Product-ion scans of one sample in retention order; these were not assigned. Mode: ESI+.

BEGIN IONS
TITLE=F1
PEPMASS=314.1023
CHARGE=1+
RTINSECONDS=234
269.0682 77
284.0551 700
285.0584 62
299.0786 999
300.0818 87
314.1020 320
END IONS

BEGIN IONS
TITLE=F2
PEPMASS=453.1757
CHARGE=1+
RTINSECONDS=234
55.0549 77
63.9092 45
83.0496 169
111.0443 218
113.0600 29
127.0755 91
129.0547 24
133.0286 31
137.0595 20
149.0233 306
155.0702 916
156.0735 49
177.0547 24
193.0495 999
194.0529 62
237.0756 317
255.0860 140
281.1019 222
282.1044 25
409.1490 40
453.1746 21
END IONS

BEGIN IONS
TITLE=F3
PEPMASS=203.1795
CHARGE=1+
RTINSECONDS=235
67.0548 76
69.0704 75
81.0704 242
84.9602 169
91.0545 39
93.0703 151
95.0859 626
96.0894 33
105.0702 326
107.0858 373
109.1014 490
119.0857 570
121.1014 174
123.1169 112
133.1012 378
135.1167 39
147.1168 529
161.1324 220
162.9731 46
175.1481 231
180.9839 36
203.1794 999
END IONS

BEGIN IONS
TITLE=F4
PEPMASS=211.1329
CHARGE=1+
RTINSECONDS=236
55.0550 206
67.0548 233
69.0705 135
79.0548 214
81.0340 999
81.0702 314
83.0496 391
83.0860 353
91.0545 191
93.0702 172
95.0495 333
95.0860 193
97.1014 139
105.0700 156
119.0856 199
129.0701 113
131.0859 113
133.1012 159
147.1167 148
157.1010 141
188.9262 107
193.1221 143
END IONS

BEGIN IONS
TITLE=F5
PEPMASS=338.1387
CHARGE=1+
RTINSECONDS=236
107.0734 27
134.0601 20
305.1045 27
306.1124 48
308.0919 742
308.1271 95
309.0954 63
323.1149 999
324.1182 98
338.1383 922
END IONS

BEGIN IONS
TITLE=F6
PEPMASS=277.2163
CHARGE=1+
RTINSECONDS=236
55.0549 252
67.0549 579
69.0704 339
79.0547 566
81.0704 858
83.0859 222
91.0546 234
93.0702 998
95.0859 718
105.0699 256
107.0857 999
109.1014 556
119.0857 424
121.1013 934
131.0856 216
133.1012 339
135.1168 811
145.1011 218
149.1325 467
231.9952 198
273.0906 418
277.2160 584
END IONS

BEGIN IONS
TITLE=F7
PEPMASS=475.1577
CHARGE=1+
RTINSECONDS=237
71.9039 10
72.0607 9
72.1020 9
107.0857 11
109.1007 11
410.8499 11
475.1573 999
END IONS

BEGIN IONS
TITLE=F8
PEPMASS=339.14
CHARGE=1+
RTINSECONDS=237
107.0734 32
134.0600 33
305.1043 32
306.1115 59
307.1151 23
308.0919 793
308.1273 102
309.0954 289
309.1311 45
310.0985 21
323.1149 999
324.1182 450
325.1214 25
339.1417 457
END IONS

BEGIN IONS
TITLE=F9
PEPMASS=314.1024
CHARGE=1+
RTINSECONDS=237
60.0451 165
63.9116 44
63.9154 70
67.0547 35
81.0703 36
85.1017 29
95.0860 33
218.8690 43
284.0551 999
285.0582 74
299.0785 524
300.0817 38
314.1021 469
END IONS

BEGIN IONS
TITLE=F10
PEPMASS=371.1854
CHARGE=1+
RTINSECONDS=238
69.0340 151
71.0497 125
72.0813 55
109.1014 323
159.0808 119
171.0802 194
185.0958 111
203.0705 108
211.1118 138
213.1281 124
215.0705 257
223.1122 102
233.0805 214
239.1071 108
241.1222 210
255.1011 190
267.1014 201
283.1327 999
284.1375 63
285.1124 145
353.1746 559
371.1832 137
END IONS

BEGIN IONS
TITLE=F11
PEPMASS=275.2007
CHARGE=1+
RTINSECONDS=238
55.0549 229
67.0547 195
69.0704 183
79.0548 246
81.0703 436
83.0859 211
91.0546 496
93.0702 249
95.0860 275
105.0700 879
107.0857 301
119.0857 767
121.1014 172
131.0856 284
133.1012 999
135.0805 164
145.1010 359
147.1167 658
149.0961 181
159.1168 264
161.1322 181
275.2000 664
END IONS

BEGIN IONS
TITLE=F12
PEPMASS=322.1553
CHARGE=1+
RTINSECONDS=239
67.0548 16
241.0965 18
256.1077 99
277.1327 42
279.1125 23
295.1437 6
305.1281 292
306.1307 33
322.1546 999
END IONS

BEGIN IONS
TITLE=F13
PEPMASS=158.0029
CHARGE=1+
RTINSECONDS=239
55.9351 192
57.0706 25
72.9377 32
74.9380 59
76.9334 26
78.9975 205
88.9688 35
90.9481 48
95.0495 38
97.0079 274
102.0916 91
106.9922 999
107.9507 38
114.9718 26
115.9642 136
117.9350 25
117.9596 76
125.0025 899
128.9507 234
135.9452 117
146.9610 56
153.9557 34
END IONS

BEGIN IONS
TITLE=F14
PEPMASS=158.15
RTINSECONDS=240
55.9351 233
57.0705 22
72.9377 37
76.9335 32
78.9975 198
88.9689 41
90.9481 45
95.0495 28
97.0079 283
102.0916 87
106.9922 999
107.9506 45
114.9717 36
117.9349 29
117.9596 109
125.0026 955
125.9609 24
128.9508 298
135.9453 152
146.9612 74
153.9558 41
158.1538 197
END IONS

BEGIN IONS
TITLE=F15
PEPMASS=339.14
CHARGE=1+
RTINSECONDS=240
93.0700 21
268.0957 101
280.0966 21
282.0771 51
306.1120 62
308.0913 999
309.0941 384
309.1294 26
323.1149 462
324.1183 189
339.1414 977
END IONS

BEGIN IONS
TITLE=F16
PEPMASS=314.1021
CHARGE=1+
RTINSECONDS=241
60.0450 125
67.0547 22
69.0703 21
81.0703 21
93.0702 22
95.0859 23
107.0858 23
218.8682 42
231.0522 43
246.0758 79
284.0550 999
285.0582 98
299.0786 499
300.0828 33
314.1018 404
END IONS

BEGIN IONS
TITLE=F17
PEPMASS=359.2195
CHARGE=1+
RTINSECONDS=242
60.0191 18
68.0179 19
81.0703 35
86.0902 18
95.0856 26
107.0856 20
181.0874 23
359.2186 999
END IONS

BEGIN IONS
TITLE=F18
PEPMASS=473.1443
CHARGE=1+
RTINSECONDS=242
133.0286 33
149.0232 999
150.0265 52
175.0388 149
193.0494 499
194.0531 36
219.0648 45
263.0909 29
341.0653 568
342.0700 65
359.0757 303
360.0792 45
385.0914 571
386.0948 80
429.1175 260
430.1205 47
473.1441 79
END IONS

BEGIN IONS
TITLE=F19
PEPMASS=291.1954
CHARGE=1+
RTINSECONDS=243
55.0549 292
57.0342 299
67.0549 315
79.0547 369
81.0704 544
91.0546 299
93.0701 301
95.0859 289
97.1015 254
105.0702 374
107.0858 399
109.0650 458
117.0700 270
119.0857 618
131.0857 396
135.0804 999
145.1009 489
147.0804 474
149.0959 280
161.0961 301
273.1857 289
291.1949 288
END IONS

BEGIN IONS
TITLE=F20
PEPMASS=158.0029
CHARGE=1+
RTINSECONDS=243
55.9351 165
72.9376 29
74.9380 55
76.9334 29
78.9975 203
88.9688 29
90.9480 34
95.0496 23
97.0079 268
102.0916 59
106.9922 999
107.9505 34
114.9716 27
115.9642 129
117.9596 72
125.0025 896
128.9507 229
135.9453 108
146.9612 52
153.9556 29
END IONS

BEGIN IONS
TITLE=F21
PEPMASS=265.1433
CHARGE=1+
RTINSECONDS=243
69.0704 152
95.0858 50
137.0596 282
149.0594 115
163.0753 485
175.0751 80
177.0549 181
177.0908 356
178.0623 85
179.0701 91
189.0907 29
191.0701 999
191.1063 57
192.0759 97
203.1062 70
205.0855 149
205.1214 47
219.1377 257
229.1219 176
247.1327 646
248.1359 56
265.1427 146
END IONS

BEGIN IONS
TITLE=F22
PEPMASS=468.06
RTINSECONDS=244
63.9963 66
63.9998 380
81.0706 33
220.9749 39
232.9760 40
238.9865 109
241.0022 60
248.9697 40
250.9863 378
266.9807 332
268.9966 999
284.9897 85
287.0070 140
367.0125 159
385.0246 240
395.0068 393
396.0099 35
399.0358 86
413.0173 842
414.0210 122
431.0269 40
436.0326 33
END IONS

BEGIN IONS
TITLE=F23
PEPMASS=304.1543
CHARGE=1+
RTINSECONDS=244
63.9235 26
202.0860 22
206.0809 90
226.1223 29
232.0967 205
239.0940 61
248.0912 24
254.1172 217
255.1218 23
256.0964 128
271.1199 220
286.1434 999
287.1467 113
304.1540 85
END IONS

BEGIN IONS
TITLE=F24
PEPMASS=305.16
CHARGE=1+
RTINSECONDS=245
201.0782 28
202.0862 29
206.0810 105
207.0843 22
226.1224 34
232.0966 231
233.1001 60
239.0937 71
240.0987 30
254.1172 233
255.1209 83
256.0965 163
256.1310 22
257.0999 42
271.1199 242
272.1234 83
286.1434 999
287.1466 394
288.1491 29
305.1573 39
END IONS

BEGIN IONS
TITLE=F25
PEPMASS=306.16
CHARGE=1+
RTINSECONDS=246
202.0830 28
206.0814 27
207.0844 70
227.1261 29
232.0967 63
233.1000 159
234.1018 26
240.0973 68
254.1172 27
255.1208 227
256.1242 37
257.0999 139
257.1356 21
271.1198 27
272.1233 208
273.1257 42
286.1427 21
287.1468 999
288.1496 209
306.1594 21
END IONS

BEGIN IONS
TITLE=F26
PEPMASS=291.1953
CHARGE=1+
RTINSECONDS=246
55.0549 294
57.0342 999
67.0548 591
79.0546 467
81.0704 646
91.0546 485
93.0701 532
95.0857 387
105.0700 535
107.0858 421
109.0649 471
117.0700 480
119.0858 622
121.1014 290
131.0855 597
133.1008 307
135.0807 805
145.1010 514
147.0804 402
157.1007 308
161.0959 352
217.1586 316
END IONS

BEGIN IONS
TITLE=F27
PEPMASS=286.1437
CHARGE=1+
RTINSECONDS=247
63.9486 40
176.0701 20
206.0811 107
210.0910 11
211.0989 12
223.0993 11
226.1224 28
226.2165 56
228.1022 10
232.0970 17
238.0863 12
239.0939 76
240.1004 17
254.1173 249
255.1216 34
256.0965 165
256.1325 24
257.1000 14
268.1330 14
271.1200 272
272.1237 23
286.1435 999
END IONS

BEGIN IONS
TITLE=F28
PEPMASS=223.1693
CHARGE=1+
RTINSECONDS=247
62.0191 222
67.0549 236
79.0549 68
81.0704 801
93.0703 130
95.0859 999
96.0890 41
107.0859 109
109.1014 331
121.0647 41
121.1014 115
123.1170 35
131.0853 53
145.1010 36
149.0962 41
155.9745 155
156.9822 52
159.9454 35
163.1485 50
165.0538 60
177.9555 88
187.1479 44
END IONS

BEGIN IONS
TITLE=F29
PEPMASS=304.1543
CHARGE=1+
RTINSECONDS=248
206.0810 91
226.1228 32
232.0967 193
239.0940 63
254.1173 200
255.1224 22
256.0961 136
271.1201 204
272.1240 26
286.1434 999
287.1468 112
304.1531 75
END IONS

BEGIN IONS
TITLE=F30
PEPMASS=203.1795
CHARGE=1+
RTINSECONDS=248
67.0548 46
69.0705 53
79.0547 23
81.0704 196
84.9601 84
91.0546 34
93.0702 133
95.0859 576
96.0890 28
105.0702 176
107.0858 304
109.1014 369
119.0856 158
121.1013 205
123.1170 77
133.1012 197
135.1170 31
147.1167 383
148.1198 28
161.1323 169
175.1479 91
203.1793 999
END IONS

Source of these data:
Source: Euphorbiaceae
Instrument: Q-Exactive Plus
Study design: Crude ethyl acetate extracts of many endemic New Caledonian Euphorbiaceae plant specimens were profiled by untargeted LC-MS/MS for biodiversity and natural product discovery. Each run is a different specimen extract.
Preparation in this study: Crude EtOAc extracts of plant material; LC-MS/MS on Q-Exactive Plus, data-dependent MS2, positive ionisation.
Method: Q-Exactive Plus, ddMS2, positive mode
Material: plant crude extract
Setting: New Caledonia
Extract: ethyl acetate
Data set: New Caledonian Euphorbiaceae part2
Accession: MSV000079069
